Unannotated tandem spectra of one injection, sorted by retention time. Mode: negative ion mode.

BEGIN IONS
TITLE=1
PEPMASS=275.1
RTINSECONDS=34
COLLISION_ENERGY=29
158.9 100
158.1 30
114.9 10
257.0 6
159.9 4
END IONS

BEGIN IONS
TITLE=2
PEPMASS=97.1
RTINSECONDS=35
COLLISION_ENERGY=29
96.9 100
END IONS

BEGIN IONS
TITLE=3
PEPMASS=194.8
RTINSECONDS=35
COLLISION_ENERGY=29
96.7 100
END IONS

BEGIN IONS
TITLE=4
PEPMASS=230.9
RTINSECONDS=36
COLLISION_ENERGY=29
96.7 100
132.7 14
END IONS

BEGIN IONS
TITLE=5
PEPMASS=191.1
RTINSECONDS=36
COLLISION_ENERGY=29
110.7 100
172.9 29
END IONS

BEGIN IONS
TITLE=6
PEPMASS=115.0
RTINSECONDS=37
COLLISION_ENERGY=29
114.7 100
71.0 3
END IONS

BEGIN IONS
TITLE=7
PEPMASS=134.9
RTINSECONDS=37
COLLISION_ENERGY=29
134.8 100
115.9 6
116.8 5
88.9 2
74.8 1
END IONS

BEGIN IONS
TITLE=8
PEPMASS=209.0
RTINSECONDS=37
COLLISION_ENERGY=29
190.9 100
145.9 11
164.8 9
134.8 8
END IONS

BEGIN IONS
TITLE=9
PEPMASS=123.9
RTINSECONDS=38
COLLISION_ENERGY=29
61.8 100
79.6 73
123.7 49
END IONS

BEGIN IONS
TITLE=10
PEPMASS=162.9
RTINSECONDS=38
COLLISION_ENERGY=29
162.7 100
117.7 46
61.7 37
END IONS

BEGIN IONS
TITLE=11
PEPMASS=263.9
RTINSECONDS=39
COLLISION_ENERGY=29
162.8 100
218.7 10
END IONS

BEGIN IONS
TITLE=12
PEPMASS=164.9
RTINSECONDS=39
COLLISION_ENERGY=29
61.7 100
119.7 97
164.8 92
63.7 7
117.6 6
62.7 5
END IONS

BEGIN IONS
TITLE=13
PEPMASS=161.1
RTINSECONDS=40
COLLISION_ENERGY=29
116.7 100
117.7 37
END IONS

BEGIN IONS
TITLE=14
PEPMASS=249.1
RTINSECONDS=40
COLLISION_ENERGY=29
146.8 100
162.9 29
164.9 25
148.0 23
204.8 20
144.9 17
187.0 15
146.0 14
177.0 12
231.0 11
END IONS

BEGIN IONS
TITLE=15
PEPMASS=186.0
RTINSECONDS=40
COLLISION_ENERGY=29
167.0 100
123.9 67
167.9 57
147.9 57
147.0 51
166.1 38
91.9 31
92.8 25
90.9 20
115.9 15
END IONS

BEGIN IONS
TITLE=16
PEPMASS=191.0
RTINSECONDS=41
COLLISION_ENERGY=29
128.7 100
146.8 9
END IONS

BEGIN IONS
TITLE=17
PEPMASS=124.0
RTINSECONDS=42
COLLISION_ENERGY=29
61.8 100
79.6 77
104.7 11
123.8 9
END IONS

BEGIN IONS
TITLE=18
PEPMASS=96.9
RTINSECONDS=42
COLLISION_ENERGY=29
96.7 100
52.8 2
END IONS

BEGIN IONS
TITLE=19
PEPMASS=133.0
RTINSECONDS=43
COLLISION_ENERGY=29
132.9 100
114.8 25
87.8 1
86.7 1
END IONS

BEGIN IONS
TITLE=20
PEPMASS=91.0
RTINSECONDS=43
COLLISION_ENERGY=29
90.8 100
88.8 2
70.8 1
71.9 1
END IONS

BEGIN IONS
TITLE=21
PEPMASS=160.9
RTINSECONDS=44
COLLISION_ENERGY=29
116.9 100
END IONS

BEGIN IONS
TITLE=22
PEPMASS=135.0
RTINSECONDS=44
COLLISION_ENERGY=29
134.9 100
90.7 66
117.0 18
88.8 9
115.8 6
74.7 5
END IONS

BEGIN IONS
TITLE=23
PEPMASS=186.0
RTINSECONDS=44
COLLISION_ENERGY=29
166.8 100
167.9 70
123.9 43
147.9 42
165.8 40
146.8 40
91.7 24
100.8 20
146.0 19
90.8 19
END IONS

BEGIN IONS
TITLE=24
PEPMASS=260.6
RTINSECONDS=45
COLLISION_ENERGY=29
216.8 100
242.7 86
198.8 38
215.9 37
160.8 33
242.0 30
260.7 12
180.0 10
134.0 5
198.2 5
END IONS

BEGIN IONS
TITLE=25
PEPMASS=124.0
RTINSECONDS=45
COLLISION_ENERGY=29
61.7 100
79.8 62
123.9 33
79.0 13
END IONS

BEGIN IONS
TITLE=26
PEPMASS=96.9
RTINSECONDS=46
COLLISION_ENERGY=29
96.8 100
52.8 2
END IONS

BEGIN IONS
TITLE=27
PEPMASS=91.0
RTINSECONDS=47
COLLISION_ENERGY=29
90.7 100
88.7 2
72.9 1
END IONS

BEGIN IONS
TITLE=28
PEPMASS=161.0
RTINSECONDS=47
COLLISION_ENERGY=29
116.8 100
END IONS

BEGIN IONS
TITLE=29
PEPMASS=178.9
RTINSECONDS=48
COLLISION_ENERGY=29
134.7 100
161.0 20
142.9 12
118.7 7
88.8 5
END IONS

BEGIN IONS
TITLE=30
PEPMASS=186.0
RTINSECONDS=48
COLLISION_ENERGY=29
167.0 100
168.0 79
123.8 55
148.0 51
146.9 50
165.9 44
92.8 33
91.8 29
100.8 25
122.8 20
END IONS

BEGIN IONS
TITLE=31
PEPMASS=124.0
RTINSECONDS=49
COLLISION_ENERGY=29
61.8 100
79.7 60
79.1 18
123.9 11
END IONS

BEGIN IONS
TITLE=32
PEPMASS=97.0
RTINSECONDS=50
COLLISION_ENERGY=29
96.6 100
52.8 2
END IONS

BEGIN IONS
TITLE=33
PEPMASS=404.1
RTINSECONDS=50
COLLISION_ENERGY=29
341.2 100
384.9 55
231.1 54
282.7 51
386.2 44
387.3 42
359.1 30
283.4 30
306.9 20
325.0 20
END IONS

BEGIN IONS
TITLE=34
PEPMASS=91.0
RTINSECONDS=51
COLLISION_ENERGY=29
90.9 100
70.9 1
59.9 1
72.9 1
75.9 1
END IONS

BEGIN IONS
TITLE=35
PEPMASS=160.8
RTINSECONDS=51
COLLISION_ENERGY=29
116.7 100
END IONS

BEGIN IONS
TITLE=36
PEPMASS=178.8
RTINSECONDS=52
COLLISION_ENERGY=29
134.7 100
160.7 12
142.9 6
END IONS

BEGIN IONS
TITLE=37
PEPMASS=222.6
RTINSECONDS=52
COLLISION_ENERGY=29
178.7 100
222.9 24
204.9 13
121.9 9
186.1 4
END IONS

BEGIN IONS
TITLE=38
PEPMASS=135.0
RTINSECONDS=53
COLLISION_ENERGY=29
134.9 100
90.7 62
116.8 19
115.8 8
102.8 8
88.7 7
74.8 4
114.9 4
72.9 3
END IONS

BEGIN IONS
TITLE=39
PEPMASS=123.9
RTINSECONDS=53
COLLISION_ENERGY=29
61.8 100
79.7 55
79.1 17
123.7 7
END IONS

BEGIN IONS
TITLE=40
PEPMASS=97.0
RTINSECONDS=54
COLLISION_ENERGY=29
96.6 100
52.7 3
END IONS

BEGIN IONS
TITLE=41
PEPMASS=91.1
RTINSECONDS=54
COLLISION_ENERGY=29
90.7 100
60.0 1
END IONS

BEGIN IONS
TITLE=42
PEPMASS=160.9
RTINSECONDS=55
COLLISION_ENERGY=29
116.8 100
END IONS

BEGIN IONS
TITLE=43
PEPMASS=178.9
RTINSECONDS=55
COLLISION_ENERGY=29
134.8 100
160.9 12
142.8 5
88.8 4
END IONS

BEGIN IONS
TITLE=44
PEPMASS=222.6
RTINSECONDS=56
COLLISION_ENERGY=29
178.7 100
223.0 16
205.0 9
208.8 6
121.9 5
END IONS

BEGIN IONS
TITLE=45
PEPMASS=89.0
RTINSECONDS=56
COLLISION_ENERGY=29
88.7 100
58.9 1
76.9 1
END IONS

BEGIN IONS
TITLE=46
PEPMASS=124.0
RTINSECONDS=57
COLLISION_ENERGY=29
61.7 100
79.6 75
123.8 12
END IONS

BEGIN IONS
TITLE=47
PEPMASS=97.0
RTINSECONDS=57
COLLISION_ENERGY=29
96.7 100
52.7 3
END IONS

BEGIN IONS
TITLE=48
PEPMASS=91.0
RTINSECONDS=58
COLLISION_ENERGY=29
90.7 100
89.1 1
72.0 1
77.0 1
END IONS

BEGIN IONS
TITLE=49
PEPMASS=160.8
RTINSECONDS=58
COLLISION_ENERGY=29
116.8 100
END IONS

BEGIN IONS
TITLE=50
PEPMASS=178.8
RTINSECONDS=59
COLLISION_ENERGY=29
134.8 100
160.9 10
END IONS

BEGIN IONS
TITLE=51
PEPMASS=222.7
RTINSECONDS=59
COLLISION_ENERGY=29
178.7 100
180.9 29
222.9 20
160.9 20
162.9 8
209.0 5
END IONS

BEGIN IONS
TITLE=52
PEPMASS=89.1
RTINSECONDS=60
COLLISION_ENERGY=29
88.8 100
74.9 1
END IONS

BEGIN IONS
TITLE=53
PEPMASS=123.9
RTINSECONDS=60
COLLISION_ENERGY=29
61.7 100
79.5 82
123.8 13
104.9 5
END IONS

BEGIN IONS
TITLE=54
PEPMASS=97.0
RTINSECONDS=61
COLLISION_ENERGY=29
96.7 100
52.6 2
END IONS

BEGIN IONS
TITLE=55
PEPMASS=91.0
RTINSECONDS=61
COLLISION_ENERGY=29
90.8 100
72.9 1
61.0 1
63.0 1
END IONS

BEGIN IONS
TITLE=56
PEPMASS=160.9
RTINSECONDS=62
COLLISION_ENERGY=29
116.8 100
END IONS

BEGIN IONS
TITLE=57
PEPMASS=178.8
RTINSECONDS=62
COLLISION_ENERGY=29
134.8 100
160.9 12
142.9 5
END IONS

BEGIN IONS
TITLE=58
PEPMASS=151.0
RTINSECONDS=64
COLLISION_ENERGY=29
150.8 100
99.9 3
END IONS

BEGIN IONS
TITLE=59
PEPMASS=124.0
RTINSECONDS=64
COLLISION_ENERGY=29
61.7 100
79.8 56
79.2 22
124.0 20
104.8 6
END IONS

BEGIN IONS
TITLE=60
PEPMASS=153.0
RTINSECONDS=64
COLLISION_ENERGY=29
152.9 100
51.7 37
50.7 15
99.9 8
100.9 6
133.1 2
END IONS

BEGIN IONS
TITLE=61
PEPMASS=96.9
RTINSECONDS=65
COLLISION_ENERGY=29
96.7 100
52.8 2
END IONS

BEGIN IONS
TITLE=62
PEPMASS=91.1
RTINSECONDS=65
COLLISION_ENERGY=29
90.8 100
89.0 1
58.9 1
60.9 1
END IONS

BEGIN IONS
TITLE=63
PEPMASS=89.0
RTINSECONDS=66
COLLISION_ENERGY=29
88.8 100
70.9 1
58.9 1
84.9 1
END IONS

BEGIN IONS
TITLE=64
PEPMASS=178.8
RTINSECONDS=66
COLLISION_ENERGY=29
134.8 100
160.9 10
142.8 5
END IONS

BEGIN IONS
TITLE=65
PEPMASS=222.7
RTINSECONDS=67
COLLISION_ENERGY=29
178.7 100
222.9 12
205.0 12
END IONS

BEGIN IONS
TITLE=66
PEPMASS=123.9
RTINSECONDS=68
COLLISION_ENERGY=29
61.7 100
79.6 83
124.0 17
END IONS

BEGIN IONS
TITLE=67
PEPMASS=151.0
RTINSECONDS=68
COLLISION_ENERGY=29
150.9 100
99.8 15
122.0 8
133.0 7
107.0 6
135.9 4
130.7 3
98.8 2
132.2 2
107.8 2
END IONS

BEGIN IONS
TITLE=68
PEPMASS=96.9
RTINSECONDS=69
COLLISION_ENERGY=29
96.7 100
52.7 3
78.9 1
END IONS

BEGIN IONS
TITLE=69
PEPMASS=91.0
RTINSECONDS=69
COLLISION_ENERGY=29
90.8 100
70.9 1
END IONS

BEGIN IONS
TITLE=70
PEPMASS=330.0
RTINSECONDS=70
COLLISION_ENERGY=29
269.9 100
271.1 10
226.1 10
242.0 4
159.0 4
END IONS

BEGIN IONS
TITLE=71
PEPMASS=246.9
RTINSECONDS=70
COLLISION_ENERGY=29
203.0 100
161.0 33
END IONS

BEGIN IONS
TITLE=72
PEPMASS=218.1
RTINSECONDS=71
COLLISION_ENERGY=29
120.7 100
END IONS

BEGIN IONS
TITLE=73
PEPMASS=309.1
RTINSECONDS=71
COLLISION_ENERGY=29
118.9 100
112.8 81
129.0 67
100.8 61
142.8 39
178.8 28
160.9 25
130.8 24
148.6 14
147.0 14
END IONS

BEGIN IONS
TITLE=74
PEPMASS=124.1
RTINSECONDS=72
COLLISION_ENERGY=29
61.7 100
79.6 87
123.8 17
104.8 4
END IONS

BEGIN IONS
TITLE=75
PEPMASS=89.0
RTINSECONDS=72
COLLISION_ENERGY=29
88.7 100
70.9 1
END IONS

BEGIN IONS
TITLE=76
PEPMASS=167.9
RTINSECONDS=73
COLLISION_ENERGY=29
123.9 100
147.9 72
END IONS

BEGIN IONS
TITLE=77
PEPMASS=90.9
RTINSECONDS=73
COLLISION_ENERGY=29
90.7 100
89.8 8
END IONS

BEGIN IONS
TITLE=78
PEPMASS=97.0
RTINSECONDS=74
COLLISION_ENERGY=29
52.8 100
END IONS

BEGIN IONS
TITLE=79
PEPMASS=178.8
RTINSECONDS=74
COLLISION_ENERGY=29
134.6 100
163.0 53
161.0 18
118.9 14
142.9 8
136.0 7
92.9 6
88.9 6
END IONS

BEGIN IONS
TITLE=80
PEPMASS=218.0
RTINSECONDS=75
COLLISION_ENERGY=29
120.9 100
END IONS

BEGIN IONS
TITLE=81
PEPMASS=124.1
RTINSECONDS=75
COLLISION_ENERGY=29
61.7 100
79.8 64
79.2 20
123.9 15
END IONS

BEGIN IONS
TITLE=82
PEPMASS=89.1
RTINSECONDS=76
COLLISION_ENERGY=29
88.7 100
87.8 8
END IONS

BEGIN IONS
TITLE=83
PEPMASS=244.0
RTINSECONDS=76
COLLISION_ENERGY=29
225.9 100
117.9 65
164.0 60
95.7 43
197.9 9
226.9 9
118.9 6
162.1 6
164.9 5
109.9 4
END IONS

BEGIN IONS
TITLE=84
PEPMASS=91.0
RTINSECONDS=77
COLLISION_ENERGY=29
90.8 100
72.0 1
76.0 1
END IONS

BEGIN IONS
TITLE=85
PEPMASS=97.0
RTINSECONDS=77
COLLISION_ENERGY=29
96.7 100
52.7 2
END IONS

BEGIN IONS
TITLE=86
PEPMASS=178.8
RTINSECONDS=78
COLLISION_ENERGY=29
134.8 100
160.8 21
142.9 6
88.9 5
END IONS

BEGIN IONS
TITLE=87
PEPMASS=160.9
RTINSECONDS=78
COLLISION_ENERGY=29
116.7 100
131.0 4
161.1 4
132.7 4
END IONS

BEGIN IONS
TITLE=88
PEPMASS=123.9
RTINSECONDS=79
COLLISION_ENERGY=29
61.7 100
79.5 80
123.8 12
104.9 5
END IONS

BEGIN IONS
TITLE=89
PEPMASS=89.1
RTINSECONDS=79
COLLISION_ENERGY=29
88.8 100
76.0 1
END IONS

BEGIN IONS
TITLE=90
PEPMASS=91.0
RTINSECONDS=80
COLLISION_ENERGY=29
90.7 100
58.9 1
END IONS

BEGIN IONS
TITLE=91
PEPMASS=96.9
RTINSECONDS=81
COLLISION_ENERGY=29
96.7 100
52.7 3
END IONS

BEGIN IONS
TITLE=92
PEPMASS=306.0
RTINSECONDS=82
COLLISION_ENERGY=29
189.9 100
188.9 31
287.0 18
243.5 16
261.1 14
115.1 12
262.2 12
191.1 11
288.1 8
125.0 7
END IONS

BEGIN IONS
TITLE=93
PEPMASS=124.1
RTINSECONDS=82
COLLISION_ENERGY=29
61.6 100
79.6 94
123.9 28
104.9 5
END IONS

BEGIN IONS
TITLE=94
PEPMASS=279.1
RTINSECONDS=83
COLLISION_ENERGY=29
243.0 100
244.1 7
110.9 7
END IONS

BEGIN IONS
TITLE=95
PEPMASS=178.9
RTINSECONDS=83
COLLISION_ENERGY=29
132.9 100
134.7 44
160.8 13
148.9 10
143.0 6
88.9 5
END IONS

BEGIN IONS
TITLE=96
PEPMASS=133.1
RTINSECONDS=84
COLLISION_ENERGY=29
132.9 100
131.8 1
END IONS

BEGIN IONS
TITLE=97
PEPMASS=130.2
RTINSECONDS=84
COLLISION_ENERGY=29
129.8 100
128.8 5
END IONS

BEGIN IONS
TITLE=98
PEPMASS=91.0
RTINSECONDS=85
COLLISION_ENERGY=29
90.7 100
71.9 1
70.9 1
72.9 1
73.9 1
END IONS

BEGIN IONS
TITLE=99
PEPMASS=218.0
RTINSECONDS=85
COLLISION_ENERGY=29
87.9 100
145.9 7
END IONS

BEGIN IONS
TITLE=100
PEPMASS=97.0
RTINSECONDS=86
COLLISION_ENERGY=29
96.7 100
52.7 3
END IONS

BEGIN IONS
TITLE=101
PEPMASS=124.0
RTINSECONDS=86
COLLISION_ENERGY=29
61.7 100
79.9 47
79.3 35
123.8 20
104.7 5
END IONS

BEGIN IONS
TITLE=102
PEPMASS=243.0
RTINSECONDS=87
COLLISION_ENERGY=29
170.8 100
162.9 96
96.8 7
END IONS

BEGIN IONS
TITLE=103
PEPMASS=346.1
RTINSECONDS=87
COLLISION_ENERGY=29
210.9 100
211.9 4
END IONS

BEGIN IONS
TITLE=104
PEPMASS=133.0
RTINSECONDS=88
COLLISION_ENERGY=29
133.0 100
114.9 2
END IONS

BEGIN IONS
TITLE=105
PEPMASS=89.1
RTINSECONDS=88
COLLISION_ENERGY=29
88.7 100
87.8 9
END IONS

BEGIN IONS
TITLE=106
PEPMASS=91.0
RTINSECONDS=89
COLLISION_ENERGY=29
90.7 100
71.9 1
60.0 1
END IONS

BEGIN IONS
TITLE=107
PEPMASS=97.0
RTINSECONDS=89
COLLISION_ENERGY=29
96.7 100
52.8 2
END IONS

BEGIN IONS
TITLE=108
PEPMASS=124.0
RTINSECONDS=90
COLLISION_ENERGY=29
61.7 100
79.5 90
123.9 18
105.0 5
END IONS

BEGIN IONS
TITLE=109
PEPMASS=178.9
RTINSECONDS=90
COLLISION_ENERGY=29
134.7 100
133.0 38
160.8 30
142.9 13
88.8 8
179.0 5
148.9 4
END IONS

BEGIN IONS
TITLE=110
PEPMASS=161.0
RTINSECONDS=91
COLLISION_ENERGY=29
116.7 100
130.8 5
160.9 4
END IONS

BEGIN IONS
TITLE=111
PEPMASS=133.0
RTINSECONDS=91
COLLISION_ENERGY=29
133.0 100
114.9 1
END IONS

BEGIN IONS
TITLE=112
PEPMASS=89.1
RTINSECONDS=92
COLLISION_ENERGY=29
88.7 100
74.7 1
END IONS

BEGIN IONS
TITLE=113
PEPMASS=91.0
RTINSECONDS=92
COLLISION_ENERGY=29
90.7 100
88.9 1
70.9 1
END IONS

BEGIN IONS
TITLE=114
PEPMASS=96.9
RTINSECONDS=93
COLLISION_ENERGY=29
96.7 100
52.7 3
END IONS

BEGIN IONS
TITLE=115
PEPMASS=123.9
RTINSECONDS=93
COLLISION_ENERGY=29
61.8 100
79.6 91
123.8 22
END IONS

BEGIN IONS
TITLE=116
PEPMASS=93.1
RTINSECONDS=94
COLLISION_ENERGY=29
92.7 100
91.8 6
END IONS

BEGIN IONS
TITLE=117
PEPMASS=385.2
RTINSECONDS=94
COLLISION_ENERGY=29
223.0 100
END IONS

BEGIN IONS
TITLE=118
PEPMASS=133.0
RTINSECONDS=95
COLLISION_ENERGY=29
132.9 100
114.9 1
END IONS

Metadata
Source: Nicotiana tabacum
Material: leaf
Method: LC-MS negative ion mode, Thermo LTQ
Strain: White Burley
Data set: M-CMV infected Nicotiana tabacum
